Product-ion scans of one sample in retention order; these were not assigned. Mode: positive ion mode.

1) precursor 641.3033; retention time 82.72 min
[151.024] 50
[153.197] 40
[267.220] 622
[283.308] 49
[311.102] 38
[321.231] 41
[339.964] 273
[353.110] 50
[429.365] 47
[455.287] 45
[490.511] 41
[510.971] 127
[553.508] 54
[569.456] 104
[580.841] 86
[583.436] 140
[596.619] 46
[597.692] 48
[606.499] 35
[611.536] 71
[623.377] 407
[624.249] 1000

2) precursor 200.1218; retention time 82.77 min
[85.036] 83
[86.098] 152
[98.115] 238
[127.140] 89
[140.095] 986
[142.163] 57
[154.084] 651
[155.929] 87
[157.922] 192
[170.049] 88
[182.132] 951
[183.214] 1000
[184.028] 163

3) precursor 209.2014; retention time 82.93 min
[100.129] 24
[139.167] 79
[149.030] 1000
[153.175] 12
[167.036] 538
[182.170] 56
[191.042] 754

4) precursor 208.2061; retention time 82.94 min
[207.195] 8
[208.136] 10
[208.170] 214
[208.206] 1000
[208.247] 5

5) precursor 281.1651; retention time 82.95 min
[91.983] 110
[142.153] 130
[145.826] 100
[149.023] 739
[150.027] 1000
[151.028] 954
[167.946] 113
[253.129] 98
[260.230] 92
[281.161] 135

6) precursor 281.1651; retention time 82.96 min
[143.168] 12
[148.990] 83
[150.072] 120
[150.944] 107
[181.042] 11
[203.072] 11
[205.047] 185
[206.184] 442
[207.071] 1000
[221.136] 20
[221.953] 14
[263.264] 113
[264.259] 70

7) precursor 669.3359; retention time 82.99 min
[217.276] 37
[295.362] 903
[309.266] 42
[340.094] 334
[343.225] 37
[356.196] 50
[370.449] 34
[429.235] 45
[459.257] 42
[534.155] 52
[552.813] 430
[566.927] 72
[569.614] 28
[607.996] 31
[609.533] 146
[611.429] 49
[625.735] 27
[627.560] 30
[637.400] 52
[650.606] 93
[651.729] 625
[652.527] 1000

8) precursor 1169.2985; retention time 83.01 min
[437.506] 62
[577.229] 71
[578.496] 77
[755.837] 149
[858.934] 78
[912.945] 116
[929.946] 147
[953.117] 142
[984.140] 96
[1024.414] 105
[1080.631] 100
[1096.855] 180
[1108.651] 66
[1110.129] 76
[1118.864] 78
[1127.819] 178
[1129.120] 319
[1134.259] 65
[1139.624] 78
[1151.658] 1000
[1152.493] 278
[1169.300] 689

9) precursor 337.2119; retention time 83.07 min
[95.109] 99
[97.101] 59
[135.127] 144
[155.117] 43
[165.188] 67
[175.154] 71
[209.195] 73
[213.182] 54
[217.041] 120
[234.229] 88
[247.211] 93
[259.104] 68
[266.279] 458
[269.239] 240
[279.303] 134
[281.308] 126
[319.264] 1000
[320.349] 218
[335.205] 51

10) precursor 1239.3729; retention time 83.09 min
[407.682] 80
[680.516] 47
[728.210] 118
[839.464] 50
[902.083] 73
[917.028] 55
[919.293] 147
[939.541] 139
[1004.176] 76
[1046.561] 193
[1146.264] 187
[1148.300] 42
[1182.027] 114
[1186.550] 70
[1202.416] 246
[1204.279] 135
[1221.519] 571
[1222.355] 1000

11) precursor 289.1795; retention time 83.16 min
[104.993] 101
[106.086] 612
[107.089] 192
[116.909] 166
[121.952] 65
[144.942] 86
[158.091] 55
[172.972] 1000
[173.973] 227
[174.915] 676
[175.915] 165
[220.077] 65
[227.194] 65
[228.204] 255
[229.033] 229

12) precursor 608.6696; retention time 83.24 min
[296.361] 236
[297.363] 47
[552.467] 64
[590.754] 1000
[591.715] 672

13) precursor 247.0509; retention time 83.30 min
[121.012] 11
[124.097] 541
[149.083] 28
[169.178] 11
[186.962] 1000
[204.986] 141
[206.217] 53
[229.873] 199

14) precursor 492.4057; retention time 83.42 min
[283.345] 148
[323.308] 167
[348.859] 175
[351.958] 173
[366.325] 321
[380.231] 133
[383.381] 159
[404.378] 130
[407.057] 215
[432.359] 337
[433.398] 297
[434.305] 455
[436.314] 185
[446.431] 303
[447.310] 998
[449.965] 244
[456.297] 381
[462.489] 233
[464.384] 388
[474.443] 876
[475.414] 1000
[483.885] 545

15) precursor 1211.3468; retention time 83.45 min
[518.140] 165
[646.556] 101
[651.640] 536
[761.052] 273
[853.129] 177
[871.303] 274
[912.048] 218
[1025.335] 277
[1098.153] 77
[1123.383] 241
[1165.318] 219
[1176.561] 144
[1183.145] 182
[1192.557] 97
[1193.258] 610
[1194.449] 1000

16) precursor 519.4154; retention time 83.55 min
[123.139] 176
[179.073] 127
[213.135] 149
[273.175] 163
[277.326] 156
[289.104] 118
[301.292] 256
[339.212] 142
[359.237] 157
[378.038] 135
[379.399] 172
[383.300] 118
[445.452] 247
[459.328] 229
[461.173] 667
[462.242] 128
[477.175] 101
[483.455] 128
[492.564] 132
[501.555] 1000
[502.351] 268
[504.145] 116

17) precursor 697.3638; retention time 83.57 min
[305.308] 80
[310.348] 97
[312.343] 53
[323.313] 787
[340.015] 366
[373.213] 63
[381.270] 55
[424.736] 73
[491.384] 70
[550.619] 120
[554.402] 72
[567.297] 135
[577.564] 153
[580.756] 161
[592.693] 59
[599.669] 230
[608.604] 64
[625.331] 70
[639.742] 99
[678.707] 338
[679.761] 561
[680.507] 1000

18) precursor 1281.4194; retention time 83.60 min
[272.268] 280
[310.385] 416
[340.272] 490
[370.420] 228
[756.399] 194
[757.598] 379
[866.393] 162
[899.145] 243
[919.048] 294
[969.646] 253
[1029.052] 160
[1030.023] 274
[1046.710] 231
[1068.839] 295
[1099.971] 253
[1108.890] 192
[1133.300] 383
[1209.553] 311
[1221.256] 193
[1226.302] 365
[1263.834] 1000
[1264.460] 598

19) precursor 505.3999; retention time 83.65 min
[228.171] 112
[235.262] 119
[253.120] 102
[281.338] 147
[351.931] 311
[359.344] 218
[361.322] 191
[365.320] 290
[387.325] 170
[403.430] 253
[417.449] 144
[420.096] 99
[427.315] 99
[431.447] 232
[445.804] 111
[446.459] 110
[447.359] 408
[487.451] 764
[488.574] 724
[489.518] 114
[490.201] 102
[497.215] 1000

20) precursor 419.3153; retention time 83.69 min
[123.063] 36
[127.118] 673
[135.160] 33
[141.175] 226
[149.040] 243
[247.235] 53
[261.240] 252
[275.207] 1000
[279.342] 52
[289.242] 256
[293.210] 245
[303.312] 35
[307.246] 125
[332.234] 40
[345.265] 32
[359.093] 30
[363.287] 127
[391.246] 51
[401.382] 181
[402.251] 118
[402.999] 35
[411.417] 34

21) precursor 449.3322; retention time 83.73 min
[83.105] 41
[85.046] 449
[141.131] 997
[149.071] 97
[150.073] 79
[289.227] 423
[290.215] 1000
[291.157] 783
[295.173] 23
[307.211] 161
[308.253] 275
[309.203] 511
[321.381] 32
[345.169] 22
[367.361] 21
[386.729] 41
[390.387] 22
[391.305] 46
[425.157] 43
[431.376] 159
[432.223] 90
[433.082] 21

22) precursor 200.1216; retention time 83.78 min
[99.113] 45
[100.091] 232
[103.130] 598
[137.022] 82
[141.120] 68
[159.024] 227
[160.116] 257
[167.172] 113
[171.062] 96
[177.125] 209
[182.212] 790
[183.073] 1000
[184.008] 67

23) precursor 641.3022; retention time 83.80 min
[240.187] 26
[252.175] 26
[267.331] 381
[284.292] 40
[311.320] 51
[312.318] 25
[316.177] 20
[340.105] 272
[386.399] 25
[437.352] 42
[483.473] 28
[509.326] 20
[510.821] 26
[524.888] 94
[559.463] 28
[562.788] 31
[581.151] 72
[583.515] 84
[594.496] 19
[605.565] 51
[623.476] 278
[624.452] 1000

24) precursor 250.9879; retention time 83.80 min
[101.066] 9
[167.993] 17
[176.053] 32
[223.977] 205
[241.988] 844
[250.988] 1000

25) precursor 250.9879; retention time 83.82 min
[119.138] 83
[134.056] 259
[137.175] 30
[140.010] 133
[149.072] 154
[167.935] 40
[169.178] 30
[175.216] 189
[176.218] 179
[189.115] 34
[191.129] 173
[207.051] 84
[218.243] 73
[221.018] 89
[233.289] 1000

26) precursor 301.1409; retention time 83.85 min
[137.094] 112
[147.143] 120
[162.187] 139
[171.168] 524
[179.137] 172
[191.155] 383
[214.047] 340
[217.200] 325
[227.288] 749
[228.103] 119
[241.266] 978
[242.137] 671
[245.133] 1000
[269.054] 242
[284.159] 136

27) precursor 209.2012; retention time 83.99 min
[139.153] 85
[149.052] 1000
[167.081] 490
[189.835] 36
[191.051] 718

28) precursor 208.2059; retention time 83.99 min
[207.195] 9
[208.101] 8
[208.137] 10
[208.170] 205
[208.206] 1000

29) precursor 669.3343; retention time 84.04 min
[241.277] 35
[277.255] 54
[295.312] 704
[311.378] 102
[312.369] 49
[340.086] 321
[368.352] 32
[369.174] 64
[370.359] 41
[435.137] 36
[436.037] 42
[446.992] 34
[469.435] 36
[526.423] 37
[551.193] 76
[552.630] 161
[583.199] 45
[584.907] 68
[610.996] 41
[611.627] 50
[651.495] 444
[652.451] 1000

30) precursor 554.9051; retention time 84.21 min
[249.262] 21
[297.346] 62
[298.335] 50
[353.328] 32
[358.335] 19
[401.194] 23
[421.141] 18
[423.120] 31
[428.424] 35
[468.004] 18
[469.424] 26
[470.503] 70
[481.369] 19
[494.688] 30
[495.416] 65
[497.461] 39
[498.359] 21
[499.247] 37
[512.679] 22
[534.503] 20
[536.681] 325
[537.940] 1000

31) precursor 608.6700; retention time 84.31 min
[296.321] 265
[297.334] 48
[352.392] 339
[353.395] 92
[552.350] 48
[590.735] 1000
[591.706] 690

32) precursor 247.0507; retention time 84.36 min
[124.083] 526
[135.157] 12
[186.986] 1000
[189.113] 18
[205.020] 185
[206.014] 20
[219.266] 18
[230.060] 206

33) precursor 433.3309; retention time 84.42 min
[85.106] 424
[99.126] 223
[127.108] 675
[137.138] 11
[141.122] 745
[149.125] 227
[154.149] 17
[155.151] 17
[272.961] 10
[273.985] 56
[275.135] 1000
[286.717] 12
[289.108] 958
[293.148] 335
[307.166] 253
[318.805] 10
[320.054] 11
[321.005] 29
[349.164] 10
[375.205] 32
[387.260] 12
[416.310] 39

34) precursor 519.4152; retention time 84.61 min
[221.126] 91
[283.337] 98
[311.270] 81
[387.244] 153
[392.160] 138
[407.202] 452
[408.249] 119
[409.246] 165
[418.235] 114
[431.272] 100
[434.414] 220
[445.462] 356
[459.373] 308
[461.265] 219
[475.419] 195
[478.011] 125
[486.354] 82
[501.448] 1000
[502.569] 471
[503.380] 282
[507.171] 78
[510.859] 294

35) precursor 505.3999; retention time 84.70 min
[163.087] 88
[174.998] 96
[245.238] 130
[253.112] 279
[319.358] 119
[332.148] 150
[362.442] 105
[368.912] 85
[379.413] 105
[404.495] 83
[407.250] 116
[410.421] 126
[423.261] 108
[431.493] 86
[448.085] 124
[460.797] 99
[472.285] 128
[483.087] 92
[486.735] 280
[487.652] 470
[488.477] 563
[497.218] 1000

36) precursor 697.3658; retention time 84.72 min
[311.268] 387
[339.987] 156
[378.342] 108
[379.012] 54
[452.337] 74
[482.507] 75
[510.770] 175
[546.264] 63
[561.611] 55
[573.560] 74
[579.446] 57
[580.744] 378
[599.629] 52
[623.404] 130
[637.485] 130
[653.034] 176
[661.503] 88
[667.747] 55
[669.182] 73
[678.884] 471
[679.639] 742
[680.397] 1000

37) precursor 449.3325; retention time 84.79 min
[85.114] 352
[99.111] 317
[141.147] 1000
[149.137] 82
[150.190] 61
[167.073] 73
[168.136] 21
[287.856] 31
[289.231] 500
[290.191] 759
[291.138] 778
[291.792] 62
[308.253] 277
[309.204] 296
[350.356] 25
[389.099] 38
[391.149] 55
[393.256] 44
[407.208] 18
[408.270] 45
[413.311] 20
[431.516] 71

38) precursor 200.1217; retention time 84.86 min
[57.087] 118
[103.085] 214
[140.171] 548
[147.055] 159
[159.031] 365
[177.927] 44
[183.109] 1000

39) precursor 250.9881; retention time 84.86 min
[152.864] 9
[167.994] 17
[176.053] 38
[201.786] 9
[223.977] 220
[241.988] 864
[250.988] 1000

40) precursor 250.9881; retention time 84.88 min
[108.069] 177
[131.843] 74
[137.166] 155
[141.113] 34
[149.174] 210
[152.143] 255
[155.137] 57
[175.046] 421
[176.110] 65
[177.200] 107
[180.080] 255
[181.156] 69
[191.174] 722
[193.096] 85
[205.181] 150
[207.207] 41
[207.875] 117
[209.166] 301
[215.171] 327
[233.263] 1000
[234.152] 196

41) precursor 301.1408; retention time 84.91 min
[173.183] 165
[195.185] 81
[203.157] 72
[211.192] 297
[216.084] 64
[227.224] 97
[240.197] 1000
[241.126] 466
[245.215] 318
[255.244] 270
[258.185] 175
[259.303] 207
[265.080] 388
[283.240] 927
[284.056] 282

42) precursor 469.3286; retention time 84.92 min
[171.098] 38
[212.787] 27
[329.245] 1000
[330.279] 52
[333.358] 29
[395.444] 37
[409.200] 47
[450.800] 98
[451.657] 96
[452.510] 66
[461.233] 45

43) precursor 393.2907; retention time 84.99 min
[149.063] 706
[150.055] 438
[150.975] 399
[155.058] 95
[167.177] 58
[168.086] 194
[169.169] 121
[239.228] 40
[262.178] 110
[263.229] 127
[279.189] 159
[280.211] 467
[281.193] 1000
[294.305] 55
[308.008] 45
[330.040] 36
[334.970] 130
[351.996] 49
[358.263] 52
[375.376] 494
[376.320] 497
[377.257] 35

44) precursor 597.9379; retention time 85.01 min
[192.065] 211
[255.166] 222
[257.232] 202
[307.171] 206
[311.299] 218
[368.722] 265
[397.332] 560
[452.407] 263
[469.450] 250
[479.067] 389
[480.094] 231
[481.333] 208
[513.418] 253
[525.510] 249
[536.547] 422
[537.629] 886
[539.380] 196
[541.448] 283
[562.268] 329
[579.676] 542
[580.951] 1000
[581.679] 811

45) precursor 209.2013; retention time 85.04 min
[139.166] 76
[149.049] 1000
[166.987] 512
[191.127] 784

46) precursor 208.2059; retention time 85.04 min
[207.195] 10
[208.170] 215
[208.206] 1000
[208.246] 5
[208.254] 6

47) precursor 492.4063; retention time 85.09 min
[175.088] 117
[207.074] 127
[210.145] 115
[270.211] 314
[286.318] 224
[318.274] 114
[375.458] 90
[382.458] 219
[407.843] 121
[420.431] 86
[432.143] 146
[433.403] 116
[434.314] 425
[435.162] 106
[436.199] 111
[447.219] 726
[450.231] 216
[451.115] 255
[457.949] 137
[474.387] 1000
[475.416] 583
[484.225] 568

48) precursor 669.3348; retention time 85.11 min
[277.332] 145
[283.243] 125
[284.341] 39
[295.285] 1000
[340.183] 226
[436.197] 58
[467.192] 35
[517.241] 40
[527.144] 29
[533.798] 35
[534.787] 57
[538.595] 39
[551.032] 150
[552.778] 161
[557.988] 28
[584.634] 61
[610.131] 28
[611.455] 39
[649.024] 46
[650.870] 186
[651.654] 340
[652.435] 810

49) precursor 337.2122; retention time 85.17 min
[107.103] 201
[109.066] 65
[113.109] 111
[124.128] 100
[155.108] 48
[167.146] 66
[175.036] 63
[210.186] 104
[222.085] 31
[232.279] 55
[235.140] 55
[258.203] 72
[265.274] 50
[266.224] 248
[275.331] 326
[277.096] 202
[281.084] 183
[291.697] 67
[295.312] 105
[301.299] 106
[309.383] 42
[319.366] 1000

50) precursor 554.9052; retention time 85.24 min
[281.055] 28
[297.308] 150
[298.338] 60
[301.310] 31
[308.282] 25
[354.440] 48
[369.387] 30
[387.418] 25
[414.237] 38
[441.306] 30
[466.268] 26
[469.430] 115
[470.444] 128
[480.274] 26
[494.439] 34
[496.421] 67
[497.366] 45
[513.296] 34
[519.500] 39
[536.718] 260
[537.865] 1000
[538.624] 33

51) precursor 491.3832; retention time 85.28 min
[125.138] 160
[137.118] 119
[199.245] 114
[247.232] 149
[319.349] 116
[330.109] 130
[335.328] 204
[355.046] 325
[374.277] 117
[386.676] 222
[403.429] 270
[406.171] 157
[431.453] 281
[432.247] 139
[433.246] 337
[435.331] 315
[446.400] 119
[456.341] 197
[464.378] 324
[473.351] 1000
[474.518] 507
[482.579] 490

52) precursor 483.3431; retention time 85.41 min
[227.113] 322
[284.251] 215
[307.162] 162
[328.292] 103
[329.275] 756
[330.164] 221
[335.296] 95
[343.146] 183
[344.200] 115
[353.130] 153
[364.970] 121
[366.128] 95
[393.319] 125
[400.923] 100
[423.325] 262
[424.874] 224
[426.098] 239
[447.416] 127
[448.399] 249
[465.409] 958
[466.411] 1000
[474.844] 172

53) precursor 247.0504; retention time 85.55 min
[114.077] 10
[124.099] 457
[125.099] 13
[169.095] 13
[187.007] 1000
[187.970] 18
[189.126] 17
[191.203] 36
[205.023] 129
[219.117] 16
[229.117] 18
[230.017] 201

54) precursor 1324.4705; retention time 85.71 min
[745.544] 105
[947.920] 214
[954.047] 209
[990.619] 482
[1001.515] 120
[1004.124] 100
[1030.878] 236
[1068.308] 115
[1079.143] 62
[1222.155] 104
[1225.814] 83
[1237.901] 60
[1250.308] 202
[1261.139] 136
[1269.353] 341
[1289.258] 316
[1295.505] 281
[1303.929] 475
[1305.820] 153
[1307.561] 1000
[1312.161] 161
[1324.488] 703

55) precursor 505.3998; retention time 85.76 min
[155.046] 96
[173.156] 74
[185.203] 63
[221.109] 77
[239.238] 70
[245.220] 198
[255.108] 85
[283.168] 108
[307.313] 70
[344.257] 98
[348.208] 119
[363.215] 74
[390.344] 64
[414.331] 99
[445.497] 159
[446.409] 249
[447.430] 134
[469.531] 109
[478.533] 76
[487.518] 1000
[488.492] 723
[489.982] 100

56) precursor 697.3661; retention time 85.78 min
[305.212] 90
[311.371] 454
[323.307] 727
[340.011] 460
[419.370] 104
[423.431] 108
[426.519] 79
[539.389] 101
[552.474] 77
[561.335] 85
[580.648] 167
[581.301] 95
[592.778] 80
[593.810] 67
[599.713] 63
[610.521] 91
[634.775] 87
[636.541] 73
[641.632] 81
[653.697] 75
[679.776] 740
[680.406] 1000

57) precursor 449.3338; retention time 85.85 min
[87.115] 38
[99.094] 338
[101.122] 45
[105.067] 31
[141.098] 1000
[142.180] 781
[149.109] 69
[150.089] 71
[197.236] 30
[289.219] 344
[290.155] 881
[291.170] 970
[307.209] 185
[308.181] 501
[309.185] 316
[335.243] 28
[351.247] 41
[391.182] 55
[393.002] 55
[431.384] 162
[432.384] 34
[433.266] 55

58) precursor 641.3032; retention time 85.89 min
[249.232] 38
[267.262] 524
[283.269] 205
[340.090] 191
[341.247] 42
[367.440] 25
[376.094] 27
[484.947] 33
[503.597] 38
[514.625] 39
[524.592] 79
[565.246] 36
[567.619] 37
[580.431] 43
[581.607] 127
[583.278] 69
[587.368] 29
[607.897] 37
[613.508] 39
[616.104] 37
[622.999] 134
[624.200] 1000

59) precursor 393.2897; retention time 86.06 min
[149.025] 783
[150.060] 757
[150.993] 613
[155.108] 182
[168.112] 113
[168.977] 82
[227.266] 48
[239.276] 68
[261.142] 133
[263.177] 238
[277.210] 62
[280.228] 504
[281.160] 1000
[294.266] 52
[295.268] 72
[297.330] 45
[333.127] 65
[333.928] 74
[335.158] 116
[350.207] 50
[375.253] 216
[376.278] 509

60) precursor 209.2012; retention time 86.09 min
[149.031] 1000
[167.147] 422
[191.017] 790

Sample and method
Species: Homo sapiens
Instrument: LTQ Orbitrap Velos
Method: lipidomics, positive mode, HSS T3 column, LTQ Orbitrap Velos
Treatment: mock infection
Time: 0 h
Extract: MPLEx chloroform phase (lipids)
Material: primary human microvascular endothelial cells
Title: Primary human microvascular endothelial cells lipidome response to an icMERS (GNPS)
